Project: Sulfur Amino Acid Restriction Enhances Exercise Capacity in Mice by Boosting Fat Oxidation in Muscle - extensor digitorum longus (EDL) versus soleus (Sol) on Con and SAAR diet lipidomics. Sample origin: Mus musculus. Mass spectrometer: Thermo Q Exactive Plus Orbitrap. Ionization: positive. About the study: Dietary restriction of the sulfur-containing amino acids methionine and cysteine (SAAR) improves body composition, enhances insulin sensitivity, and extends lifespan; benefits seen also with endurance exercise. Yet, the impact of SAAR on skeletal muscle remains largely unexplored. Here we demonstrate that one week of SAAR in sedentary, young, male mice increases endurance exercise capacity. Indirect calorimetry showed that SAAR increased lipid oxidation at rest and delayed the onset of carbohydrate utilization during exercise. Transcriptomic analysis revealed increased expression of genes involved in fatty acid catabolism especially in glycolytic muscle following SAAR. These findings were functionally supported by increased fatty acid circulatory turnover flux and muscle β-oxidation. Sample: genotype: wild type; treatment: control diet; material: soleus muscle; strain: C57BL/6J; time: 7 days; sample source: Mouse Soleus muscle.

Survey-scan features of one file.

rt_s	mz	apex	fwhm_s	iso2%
1222	858.789	2.7e5	10	-
1223	502.373	3.3e5	8	-
1225	490.336	2.6e5	8	-
1226	575.502	9.3e5	17	-
1226	881.814	7.6e5	11	-
1226	667.611	5.8e5	6	-
1226	339.288	4.6e5	15	-
1227	885.789	1.1e6	13	34
1227	904.687	9.5e5	15	-
1227	903.126	3.2e5	10	-
1227	902.506	2.6e5	10	-
1229	907.769	2.1e6	17	-
1229	967.841	1.7e6	14	-
1229	974.873	1.5e6	14	-
1229	690.617	9.9e5	14	-
1229	944.844	8.7e5	13	-
1229	603.482	3.1e5	21	-
1230	901.955	1.6e6	11	-
1230	958.841	5.0e5	15	-
1230	576.506	4.7e5	14	-
1230	666.599	3.9e5	14	-
1230	923.745	2.7e5	15	-
1232	882.790	2.4e6	11	-
1232	601.518	2.0e6	11	-
1232	808.773	1.1e6	11	-
1232	563.612	3.5e5	11	-
1232	949.645	3.2e5	10	-
1233	807.572	9.2e5	13	-
1233	629.549	8.8e5	11	-
1233	971.881	8.0e5	13	-
1233	591.534	6.1e5	13	-
1233	786.601	4.2e5	11	-
1233	580.638	4.2e5	10	-
1233	927.931	3.9e5	13	-
1233	948.800	3.7e5	15	-
1234	957.863	1.7e6	15	-
1234	940.830	1.2e6	20	-
1234	832.774	1.1e6	8	-
1234	791.703	6.7e5	11	39
1234	993.858	2.5e5	10	-
1236	933.787	1.0e6	11	24
1236	964.830	5.0e5	14	-
1236	751.072	2.6e5	11	-
1237	858.790	1.5e6	11	-
1237	835.603	9.1e5	10	-
1237	577.627	5.2e5	14	-
1237	982.878	5.1e5	13	-
1237	760.583	5.0e5	11	-
1237	758.568	3.7e5	14	-
1237	617.549	3.6e5	10	-
1237	810.494	2.8e5	11	-
1239	884.805	1.5e6	10	-
1239	594.654	8.5e5	10	-
1239	857.755	5.0e5	11	-
1239	895.772	2.9e5	8	-
1240	908.863	2.2e6	8	23
1240	551.503	1.4e6	10	-
1240	934.820	9.7e5	10	-
1240	966.847	4.8e5	14	-
1240	858.759	4.6e5	7	-
1240	924.858	4.2e5	7	-
1240	852.006	2.7e5	6	-
1241	692.633	4.8e5	8	-
1241	921.788	2.9e5	6	-
1241	578.631	2.8e5	10	-
1243	910.816	1.2e6	15	26
1243	899.745	2.6e5	7	-
1244	883.770	1.5e6	10	22
1244	950.873	9.5e5	10	29
1244	934.841	6.1e5	7	-
1244	992.884	3.6e5	8	-
1246	886.820	1.3e6	11	-
1246	861.791	3.9e5	8	-
1246	687.657	2.5e5	13	-
1248	879.637	4.0e5	10	-
1248	877.981	3.4e5	8	-
1250	976.889	9.5e5	13	23
1250	903.964	8.0e5	11	-
1250	970.859	7.2e5	10	-
1250	887.806	4.6e5	7	-
1250	946.858	4.4e5	6	-
1250	650.004	2.5e5	7	-
1252	631.565	1.0e6	14	-
1252	960.856	5.3e5	13	-
1254	929.942	2.9e5	7	-
